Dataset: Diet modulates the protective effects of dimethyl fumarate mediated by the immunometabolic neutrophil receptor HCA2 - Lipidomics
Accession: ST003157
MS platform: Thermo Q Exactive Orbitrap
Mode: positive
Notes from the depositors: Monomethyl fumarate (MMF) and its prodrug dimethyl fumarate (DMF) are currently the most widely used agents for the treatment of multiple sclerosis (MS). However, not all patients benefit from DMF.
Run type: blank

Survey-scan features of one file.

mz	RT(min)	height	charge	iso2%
919.823	10.90	6.8e3	-	-
1141.799	10.92	7.8e3	-	-
407.010	10.99	9.1e3	-	-
810.603	11.02	3.3e4	1	-
1092.856	11.02	1.1e4	1	-
954.829	11.02	7.4e3	-	-
740.843	11.14	6.8e3	-	-
559.519	11.26	1.3e4	1	-
666.641	11.30	2.1e4	1	-
940.830	11.30	8.8e3	-	-
603.535	11.30	7.9e3	-	-
961.808	11.33	3.1e4	1	35
1013.310	11.33	1.8e4	1	56
1012.310	11.33	1.6e4	-	-
537.537	11.33	1.1e4	1	-
939.827	11.33	8.6e3	-	-
1048.830	11.35	1.9e4	1	-
870.705	11.35	1.5e4	1	-
1174.361	11.35	1.2e4	1	97
1188.354	11.35	1.2e4	1	75
890.832	11.35	7.7e3	-	-
1111.293	11.35	7.1e3	-	-
696.652	11.42	8.7e3	-	-
1016.804	11.42	7.0e3	-	-
815.069	11.42	6.8e3	-	-
1068.304	11.45	7.4e3	-	-
1077.799	11.49	7.0e3	-	-
982.261	11.54	1.4e4	1	70
912.816	11.57	6.8e3	-	-
1236.183	11.69	8.8e3	1	88
754.858	11.69	7.6e3	-	-
1004.803	11.71	2.4e4	-	-
1088.162	11.81	9.9e3	-	-
1087.165	11.81	9.0e3	-	-
826.681	11.81	7.7e3	-	-
1086.164	11.81	7.7e3	-	-
812.616	11.93	7.5e3	-	-
1176.216	11.96	7.2e3	1	98
407.046	11.98	1.5e4	-	-
407.010	12.01	7.7e3	-	-
